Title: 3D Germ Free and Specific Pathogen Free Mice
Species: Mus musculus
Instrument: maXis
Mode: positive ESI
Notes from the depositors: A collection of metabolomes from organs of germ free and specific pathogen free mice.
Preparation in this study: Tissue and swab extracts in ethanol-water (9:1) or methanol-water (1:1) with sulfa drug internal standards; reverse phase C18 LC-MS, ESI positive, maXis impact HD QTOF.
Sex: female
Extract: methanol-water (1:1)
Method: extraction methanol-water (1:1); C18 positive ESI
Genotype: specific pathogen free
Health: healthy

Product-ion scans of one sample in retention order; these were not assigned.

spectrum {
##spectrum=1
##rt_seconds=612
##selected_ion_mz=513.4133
│ peak_mz │ int │
│ 104.1081 │ 12 │
│ 115.9644 │ 15 │
│ 143.0126 │ 15 │
│ 187.1003 │ 12 │
│ 197.2457 │ 18 │
│ 257.2656 │ 12 │
│ 269.0185 │ 13 │
│ 283.1706 │ 15 │
│ 357.1530 │ 15 │
│ 363.7954 │ 16 │
│ 398.8022 │ 12 │
│ 510.3166 │ 14 │
│ 510.3480 │ 13 │
│ 513.4108 │ 100 │
}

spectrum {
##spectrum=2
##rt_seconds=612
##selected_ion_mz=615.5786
│ peak_mz │ int │
│ 99.0775 │ 14 │
│ 145.0787 │ 10 │
│ 157.1253 │ 9 │
│ 212.2067 │ 14 │
│ 353.3390 │ 11 │
│ 466.3561 │ 10 │
│ 549.4189 │ 9 │
│ 557.1589 │ 10 │
│ 573.4007 │ 13 │
│ 594.3954 │ 12 │
│ 610.6483 │ 9 │
│ 612.4180 │ 9 │
│ 613.4564 │ 20 │
│ 615.5783 │ 100 │
}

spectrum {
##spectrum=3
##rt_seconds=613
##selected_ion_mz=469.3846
│ peak_mz │ int │
│ 173.0136 │ 11 │
│ 213.1657 │ 10 │
│ 254.2457 │ 11 │
│ 265.0875 │ 11 │
│ 270.2421 │ 8 │
│ 271.2463 │ 12 │
│ 349.0916 │ 9 │
│ 355.1830 │ 9 │
│ 358.0585 │ 8 │
│ 395.1500 │ 8 │
│ 426.3549 │ 14 │
│ 433.4233 │ 9 │
│ 466.5057 │ 10 │
│ 469.3847 │ 100 │
}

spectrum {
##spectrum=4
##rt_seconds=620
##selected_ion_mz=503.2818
│ peak_mz │ int │
│ 79.0653 │ 17 │
│ 89.0557 │ 11 │
│ 123.1118 │ 13 │
│ 199.0871 │ 14 │
│ 303.1120 │ 10 │
│ 306.2243 │ 11 │
│ 319.7347 │ 13 │
│ 357.1983 │ 12 │
│ 400.2288 │ 11 │
│ 458.2740 │ 18 │
│ 501.3396 │ 21 │
│ 501.3752 │ 14 │
│ 501.4403 │ 11 │
│ 503.2801 │ 100 │
}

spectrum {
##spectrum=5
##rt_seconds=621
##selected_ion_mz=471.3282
│ peak_mz │ int │
│ 95.0841 │ 13 │
│ 135.1137 │ 14 │
│ 171.0325 │ 10 │
│ 185.0071 │ 9 │
│ 239.1300 │ 10 │
│ 247.9334 │ 10 │
│ 279.2739 │ 9 │
│ 319.3012 │ 9 │
│ 413.2940 │ 11 │
│ 425.2974 │ 7 │
│ 428.2953 │ 8 │
│ 468.4879 │ 7 │
│ 469.3900 │ 17 │
│ 471.3287 │ 100 │
}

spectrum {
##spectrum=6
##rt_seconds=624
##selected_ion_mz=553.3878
│ peak_mz │ int │
│ 103.0379 │ 13 │
│ 123.1184 │ 15 │
│ 296.2708 │ 16 │
│ 380.7390 │ 20 │
│ 427.3371 │ 14 │
│ 465.9570 │ 18 │
│ 471.3792 │ 14 │
│ 530.8523 │ 14 │
│ 550.2952 │ 14 │
│ 550.6263 │ 22 │
│ 551.4997 │ 16 │
│ 551.6249 │ 39 │
│ 551.6884 │ 21 │
│ 553.3879 │ 100 │
}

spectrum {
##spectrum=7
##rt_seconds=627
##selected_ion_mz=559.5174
│ peak_mz │ int │
│ 243.2853 │ 11 │
│ 292.1723 │ 11 │
│ 324.1501 │ 10 │
│ 387.1305 │ 12 │
│ 457.2840 │ 10 │
│ 470.3224 │ 10 │
│ 479.3145 │ 10 │
│ 493.4392 │ 10 │
│ 515.3123 │ 32 │
│ 516.3245 │ 12 │
│ 542.9659 │ 12 │
│ 557.3871 │ 11 │
│ 557.4352 │ 22 │
│ 559.5136 │ 100 │
}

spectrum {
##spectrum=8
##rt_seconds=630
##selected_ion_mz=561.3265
│ peak_mz │ int │
│ 226.1091 │ 11 │
│ 243.0678 │ 12 │
│ 282.2781 │ 15 │
│ 285.1269 │ 15 │
│ 299.3049 │ 14 │
│ 327.3425 │ 27 │
│ 357.1711 │ 15 │
│ 436.7732 │ 13 │
│ 476.3067 │ 15 │
│ 531.2084 │ 16 │
│ 536.8310 │ 12 │
│ 559.3785 │ 70 │
│ 559.5135 │ 100 │
│ 561.3221 │ 74 │
}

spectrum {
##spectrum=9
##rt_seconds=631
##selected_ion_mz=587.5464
│ peak_mz │ int │
│ 95.0859 │ 4 │
│ 105.9946 │ 4 │
│ 131.0365 │ 4 │
│ 132.9869 │ 4 │
│ 137.0102 │ 5 │
│ 151.1481 │ 4 │
│ 157.1226 │ 4 │
│ 190.9755 │ 4 │
│ 242.2846 │ 4 │
│ 295.1697 │ 4 │
│ 400.9840 │ 4 │
│ 461.1075 │ 4 │
│ 565.3697 │ 4 │
│ 587.5471 │ 100 │
}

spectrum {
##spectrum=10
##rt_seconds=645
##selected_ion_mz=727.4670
│ peak_mz │ int │
│ 88.0492 │ 14 │
│ 123.1139 │ 16 │
│ 190.8987 │ 14 │
│ 203.1263 │ 20 │
│ 335.2193 │ 17 │
│ 339.2889 │ 100 │
│ 367.3181 │ 26 │
│ 368.3782 │ 16 │
│ 390.3009 │ 19 │
│ 392.2909 │ 29 │
│ 589.5493 │ 24 │
│ 685.4286 │ 25 │
│ 686.4336 │ 15 │
│ 727.4764 │ 33 │
}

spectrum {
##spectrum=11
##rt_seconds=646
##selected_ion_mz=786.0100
│ peak_mz │ int │
│ 87.0444 │ 10 │
│ 100.1150 │ 9 │
│ 117.0996 │ 9 │
│ 145.0883 │ 16 │
│ 146.9799 │ 9 │
│ 184.0730 │ 100 │
│ 203.1351 │ 9 │
│ 204.9096 │ 10 │
│ 264.1825 │ 10 │
│ 457.2829 │ 9 │
│ 605.5519 │ 10 │
│ 782.1930 │ 9 │
│ 782.8464 │ 9 │
│ 784.1880 │ 11 │
}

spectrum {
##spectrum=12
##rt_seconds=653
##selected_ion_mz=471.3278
│ peak_mz │ int │
│ 138.9017 │ 9 │
│ 172.0037 │ 8 │
│ 191.0749 │ 8 │
│ 277.1389 │ 13 │
│ 287.1724 │ 9 │
│ 318.7974 │ 8 │
│ 374.9706 │ 13 │
│ 405.1956 │ 9 │
│ 427.2637 │ 10 │
│ 455.1903 │ 14 │
│ 467.4478 │ 8 │
│ 469.3786 │ 8 │
│ 469.4061 │ 8 │
│ 471.3271 │ 100 │
}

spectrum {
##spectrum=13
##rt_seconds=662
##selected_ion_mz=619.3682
│ peak_mz │ int │
│ 105.0015 │ 15 │
│ 149.1316 │ 15 │
│ 313.1797 │ 52 │
│ 377.2061 │ 12 │
│ 401.6657 │ 16 │
│ 501.4287 │ 15 │
│ 553.3898 │ 46 │
│ 554.3913 │ 17 │
│ 573.3628 │ 20 │
│ 584.7330 │ 13 │
│ 616.4447 │ 13 │
│ 616.5764 │ 18 │
│ 617.4071 │ 12 │
│ 619.3680 │ 100 │
}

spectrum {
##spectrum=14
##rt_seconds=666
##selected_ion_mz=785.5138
│ peak_mz │ int │
│ 117.0912 │ 10 │
│ 139.0752 │ 11 │
│ 157.1181 │ 10 │
│ 184.0744 │ 100 │
│ 229.1375 │ 9 │
│ 235.1661 │ 9 │
│ 248.1592 │ 11 │
│ 341.3661 │ 9 │
│ 390.2959 │ 10 │
│ 553.1724 │ 11 │
│ 616.9630 │ 9 │
│ 782.8698 │ 9 │
│ 783.5503 │ 14 │
│ 785.5182 │ 12 │
}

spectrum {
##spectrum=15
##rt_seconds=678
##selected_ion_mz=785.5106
│ peak_mz │ int │
│ 184.0730 │ 100 │
│ 186.1234 │ 17 │
│ 200.1311 │ 23 │
│ 200.7601 │ 17 │
│ 244.1987 │ 17 │
│ 258.1647 │ 23 │
│ 287.1866 │ 15 │
│ 392.2569 │ 15 │
│ 409.3807 │ 16 │
│ 415.2536 │ 16 │
│ 472.2964 │ 15 │
│ 515.2204 │ 15 │
│ 782.8769 │ 16 │
│ 785.5015 │ 22 │
}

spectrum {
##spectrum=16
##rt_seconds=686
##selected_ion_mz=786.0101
│ peak_mz │ int │
│ 88.0454 │ 11 │
│ 104.1059 │ 11 │
│ 157.8559 │ 11 │
│ 177.1271 │ 10 │
│ 184.0725 │ 100 │
│ 206.1660 │ 11 │
│ 229.1413 │ 10 │
│ 233.1729 │ 17 │
│ 240.9651 │ 10 │
│ 314.2026 │ 12 │
│ 530.8377 │ 10 │
│ 605.5991 │ 11 │
│ 726.4938 │ 9 │
│ 781.8163 │ 13 │
}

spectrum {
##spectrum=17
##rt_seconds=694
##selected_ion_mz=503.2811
│ peak_mz │ int │
│ 134.0183 │ 9 │
│ 220.9945 │ 11 │
│ 252.8811 │ 9 │
│ 320.9263 │ 12 │
│ 339.2919 │ 10 │
│ 377.2173 │ 9 │
│ 399.2308 │ 9 │
│ 403.3203 │ 10 │
│ 431.4725 │ 10 │
│ 435.2755 │ 10 │
│ 457.2833 │ 21 │
│ 458.2876 │ 15 │
│ 458.4182 │ 10 │
│ 503.2842 │ 100 │
}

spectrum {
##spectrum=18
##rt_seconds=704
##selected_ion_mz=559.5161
│ peak_mz │ int │
│ 162.0495 │ 7 │
│ 212.0416 │ 7 │
│ 226.1125 │ 7 │
│ 257.1061 │ 9 │
│ 381.1617 │ 8 │
│ 407.6795 │ 9 │
│ 428.2743 │ 8 │
│ 474.2794 │ 7 │
│ 515.3196 │ 11 │
│ 525.9719 │ 7 │
│ 557.1617 │ 7 │
│ 557.4393 │ 8 │
│ 557.5129 │ 13 │
│ 559.5167 │ 100 │
}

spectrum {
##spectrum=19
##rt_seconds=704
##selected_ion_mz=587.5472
│ peak_mz │ int │
│ 90.9793 │ 11 │
│ 97.0636 │ 11 │
│ 132.0694 │ 10 │
│ 166.0877 │ 11 │
│ 248.8763 │ 10 │
│ 387.1539 │ 10 │
│ 394.2499 │ 11 │
│ 406.4442 │ 11 │
│ 469.3571 │ 12 │
│ 505.0000 │ 11 │
│ 556.6270 │ 10 │
│ 565.3937 │ 11 │
│ 585.4103 │ 13 │
│ 587.5499 │ 100 │
}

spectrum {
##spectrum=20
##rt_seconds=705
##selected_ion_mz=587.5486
│ peak_mz │ int │
│ 117.0888 │ 10 │
│ 121.0954 │ 10 │
│ 158.9675 │ 11 │
│ 218.9104 │ 9 │
│ 223.0948 │ 10 │
│ 245.9498 │ 14 │
│ 380.2660 │ 12 │
│ 445.2861 │ 9 │
│ 492.5567 │ 9 │
│ 513.7983 │ 9 │
│ 528.3409 │ 10 │
│ 561.4024 │ 9 │
│ 585.1943 │ 9 │
│ 587.5484 │ 100 │
}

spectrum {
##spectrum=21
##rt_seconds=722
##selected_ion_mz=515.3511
│ peak_mz │ int │
│ 82.9453 │ 13 │
│ 155.0311 │ 13 │
│ 177.0315 │ 14 │
│ 256.2724 │ 15 │
│ 258.2699 │ 11 │
│ 319.8044 │ 11 │
│ 321.1710 │ 12 │
│ 381.7971 │ 11 │
│ 425.4391 │ 11 │
│ 470.2732 │ 11 │
│ 471.7961 │ 14 │
│ 489.8188 │ 11 │
│ 512.4948 │ 12 │
│ 515.3506 │ 100 │
}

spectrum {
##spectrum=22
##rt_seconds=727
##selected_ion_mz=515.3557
│ peak_mz │ int │
│ 118.9766 │ 10 │
│ 198.1965 │ 9 │
│ 254.9821 │ 11 │
│ 283.1512 │ 13 │
│ 283.2650 │ 12 │
│ 285.2848 │ 13 │
│ 338.9284 │ 12 │
│ 381.7840 │ 9 │
│ 386.1817 │ 10 │
│ 386.9947 │ 8 │
│ 469.3369 │ 12 │
│ 473.2769 │ 11 │
│ 512.5001 │ 13 │
│ 515.3574 │ 100 │
}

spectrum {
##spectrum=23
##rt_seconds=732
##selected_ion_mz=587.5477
│ peak_mz │ int │
│ 117.0887 │ 13 │
│ 150.9331 │ 11 │
│ 216.9218 │ 14 │
│ 223.0946 │ 12 │
│ 291.3098 │ 12 │
│ 326.9475 │ 14 │
│ 342.9829 │ 14 │
│ 506.3275 │ 16 │
│ 525.4385 │ 13 │
│ 561.5197 │ 18 │
│ 565.3841 │ 13 │
│ 582.8831 │ 13 │
│ 584.6072 │ 13 │
│ 587.5429 │ 100 │
}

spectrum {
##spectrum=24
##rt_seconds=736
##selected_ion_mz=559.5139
│ peak_mz │ int │
│ 122.9900 │ 11 │
│ 160.0333 │ 10 │
│ 164.0311 │ 9 │
│ 218.9211 │ 12 │
│ 226.9510 │ 11 │
│ 322.1476 │ 11 │
│ 400.2467 │ 11 │
│ 458.3101 │ 15 │
│ 491.0203 │ 10 │
│ 515.3154 │ 13 │
│ 515.3606 │ 11 │
│ 519.2624 │ 10 │
│ 557.5114 │ 10 │
│ 559.5117 │ 100 │
}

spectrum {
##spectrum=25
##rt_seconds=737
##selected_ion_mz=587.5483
│ peak_mz │ int │
│ 133.0078 │ 8 │
│ 139.0095 │ 12 │
│ 158.0287 │ 13 │
│ 159.9662 │ 11 │
│ 188.0751 │ 9 │
│ 216.9298 │ 9 │
│ 226.9475 │ 9 │
│ 260.9488 │ 8 │
│ 319.2730 │ 9 │
│ 354.2404 │ 8 │
│ 477.2458 │ 11 │
│ 544.0510 │ 8 │
│ 550.9814 │ 9 │
│ 587.5477 │ 100 │
}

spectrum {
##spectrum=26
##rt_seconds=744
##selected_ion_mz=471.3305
│ peak_mz │ int │
│ 162.0472 │ 10 │
│ 176.0653 │ 13 │
│ 217.1026 │ 9 │
│ 239.0872 │ 12 │
│ 253.1377 │ 9 │
│ 269.0743 │ 15 │
│ 270.9623 │ 11 │
│ 364.9912 │ 9 │
│ 381.2012 │ 10 │
│ 425.3453 │ 16 │
│ 426.3315 │ 10 │
│ 427.2513 │ 9 │
│ 469.3174 │ 9 │
│ 471.3315 │ 100 │
}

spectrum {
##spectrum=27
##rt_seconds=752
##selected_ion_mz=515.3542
│ peak_mz │ int │
│ 87.0451 │ 20 │
│ 107.9708 │ 13 │
│ 226.9555 │ 16 │
│ 243.1246 │ 22 │
│ 245.8504 │ 13 │
│ 256.2563 │ 14 │
│ 256.2818 │ 15 │
│ 283.2622 │ 22 │
│ 307.1855 │ 13 │
│ 381.7984 │ 14 │
│ 447.0167 │ 13 │
│ 469.3150 │ 15 │
│ 470.3089 │ 14 │
│ 515.3557 │ 100 │
}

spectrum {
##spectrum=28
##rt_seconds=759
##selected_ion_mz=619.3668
│ peak_mz │ int │
│ 117.0909 │ 15 │
│ 156.1400 │ 16 │
│ 212.9486 │ 11 │
│ 250.9472 │ 12 │
│ 273.9740 │ 12 │
│ 336.9177 │ 11 │
│ 366.9567 │ 11 │
│ 515.3086 │ 13 │
│ 574.3611 │ 18 │
│ 585.3719 │ 13 │
│ 616.4040 │ 11 │
│ 617.3948 │ 12 │
│ 617.4473 │ 13 │
│ 619.3646 │ 100 │
}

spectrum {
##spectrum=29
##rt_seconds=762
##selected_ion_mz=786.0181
│ peak_mz │ int │
│ 165.0952 │ 14 │
│ 171.0922 │ 17 │
│ 175.1463 │ 19 │
│ 184.0728 │ 100 │
│ 185.1314 │ 16 │
│ 194.1146 │ 18 │
│ 200.1289 │ 15 │
│ 216.9412 │ 16 │
│ 226.9502 │ 22 │
│ 261.1701 │ 14 │
│ 295.3032 │ 17 │
│ 782.5686 │ 14 │
│ 783.5502 │ 17 │
│ 786.0153 │ 28 │
}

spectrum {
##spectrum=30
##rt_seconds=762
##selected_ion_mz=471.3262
│ peak_mz │ int │
│ 107.9652 │ 10 │
│ 132.0051 │ 11 │
│ 191.0246 │ 10 │
│ 198.9995 │ 13 │
│ 199.0275 │ 8 │
│ 306.0703 │ 8 │
│ 380.2842 │ 8 │
│ 426.9990 │ 11 │
│ 427.2665 │ 16 │
│ 430.1884 │ 12 │
│ 435.2455 │ 10 │
│ 469.3058 │ 19 │
│ 469.3871 │ 11 │
│ 471.3280 │ 100 │
}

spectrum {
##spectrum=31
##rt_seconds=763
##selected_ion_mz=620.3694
│ peak_mz │ int │
│ 132.9890 │ 44 │
│ 145.0376 │ 45 │
│ 158.9666 │ 36 │
│ 270.8925 │ 36 │
│ 278.0916 │ 44 │
│ 293.1237 │ 37 │
│ 301.1692 │ 33 │
│ 315.0202 │ 33 │
│ 335.1495 │ 39 │
│ 391.1960 │ 42 │
│ 403.1996 │ 37 │
│ 573.3673 │ 40 │
│ 617.5156 │ 34 │
│ 620.3724 │ 100 │
}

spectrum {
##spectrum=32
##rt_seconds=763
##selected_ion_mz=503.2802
│ peak_mz │ int │
│ 130.0915 │ 14 │
│ 162.9957 │ 15 │
│ 220.0966 │ 15 │
│ 294.8931 │ 18 │
│ 301.2006 │ 15 │
│ 307.0452 │ 17 │
│ 399.2344 │ 16 │
│ 412.9054 │ 14 │
│ 437.2182 │ 14 │
│ 457.2710 │ 28 │
│ 458.2702 │ 26 │
│ 458.4944 │ 15 │
│ 478.8310 │ 16 │
│ 503.2837 │ 100 │
}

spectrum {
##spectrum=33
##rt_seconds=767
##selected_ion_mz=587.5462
│ peak_mz │ int │
│ 90.9754 │ 12 │
│ 193.0274 │ 9 │
│ 216.9305 │ 10 │
│ 286.9054 │ 12 │
│ 308.7717 │ 10 │
│ 435.2956 │ 11 │
│ 461.7220 │ 11 │
│ 529.3867 │ 12 │
│ 555.8666 │ 11 │
│ 565.3787 │ 25 │
│ 584.8853 │ 10 │
│ 585.5079 │ 9 │
│ 585.5419 │ 9 │
│ 587.5494 │ 100 │
}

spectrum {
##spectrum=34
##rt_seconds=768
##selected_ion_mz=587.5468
│ peak_mz │ int │
│ 107.9685 │ 14 │
│ 135.0050 │ 10 │
│ 150.0066 │ 10 │
│ 158.1235 │ 10 │
│ 255.9408 │ 12 │
│ 270.8178 │ 10 │
│ 272.9713 │ 14 │
│ 280.9638 │ 10 │
│ 305.2022 │ 11 │
│ 315.9990 │ 10 │
│ 323.0272 │ 13 │
│ 498.4858 │ 12 │
│ 585.4440 │ 10 │
│ 587.5483 │ 100 │
}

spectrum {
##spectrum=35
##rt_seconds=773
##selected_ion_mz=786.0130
│ peak_mz │ int │
│ 146.9798 │ 15 │
│ 148.9374 │ 9 │
│ 158.9571 │ 9 │
│ 179.9803 │ 11 │
│ 184.0724 │ 100 │
│ 185.0702 │ 9 │
│ 227.9578 │ 9 │
│ 315.1448 │ 9 │
│ 331.2030 │ 10 │
│ 345.9795 │ 10 │
│ 415.1916 │ 9 │
│ 605.5341 │ 9 │
│ 618.9439 │ 10 │
│ 786.0168 │ 16 │
}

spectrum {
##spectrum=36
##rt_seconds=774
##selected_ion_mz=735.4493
│ peak_mz │ int │
│ 182.8928 │ 13 │
│ 184.0749 │ 13 │
│ 215.1380 │ 12 │
│ 226.9529 │ 16 │
│ 244.0480 │ 14 │
│ 293.1271 │ 15 │
│ 340.3333 │ 13 │
│ 341.2948 │ 14 │
│ 563.3476 │ 12 │
│ 579.2497 │ 15 │
│ 667.5439 │ 15 │
│ 689.9520 │ 12 │
│ 709.9730 │ 14 │
│ 735.4422 │ 100 │
}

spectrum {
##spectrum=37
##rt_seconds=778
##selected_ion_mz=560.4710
│ peak_mz │ int │
│ 104.9983 │ 55 │
│ 128.0501 │ 37 │
│ 158.9619 │ 38 │
│ 167.0702 │ 38 │
│ 239.0775 │ 44 │
│ 305.0493 │ 42 │
│ 391.1968 │ 41 │
│ 449.2374 │ 38 │
│ 473.2884 │ 39 │
│ 488.0314 │ 37 │
│ 515.3158 │ 100 │
│ 516.3227 │ 75 │
│ 555.3237 │ 38 │
│ 557.3586 │ 55 │
}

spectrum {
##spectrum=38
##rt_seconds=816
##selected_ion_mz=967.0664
│ peak_mz │ int │
│ 229.0906 │ 12 │
│ 278.1886 │ 16 │
│ 281.0239 │ 14 │
│ 302.8178 │ 13 │
│ 304.9455 │ 12 │
│ 306.8995 │ 16 │
│ 324.9345 │ 12 │
│ 399.9583 │ 14 │
│ 681.6511 │ 13 │
│ 697.3464 │ 14 │
│ 775.1346 │ 16 │
│ 922.0078 │ 100 │
│ 923.0029 │ 14 │
│ 930.5204 │ 12 │
}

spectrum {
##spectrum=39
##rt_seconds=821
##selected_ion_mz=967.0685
│ peak_mz │ int │
│ 169.1064 │ 13 │
│ 212.0042 │ 15 │
│ 248.9005 │ 20 │
│ 260.8909 │ 14 │
│ 266.9211 │ 21 │
│ 282.8832 │ 15 │
│ 332.9542 │ 17 │
│ 337.1844 │ 16 │
│ 349.9174 │ 16 │
│ 365.1429 │ 18 │
│ 597.3461 │ 15 │
│ 812.0353 │ 18 │
│ 922.0104 │ 100 │
│ 923.0155 │ 24 │
}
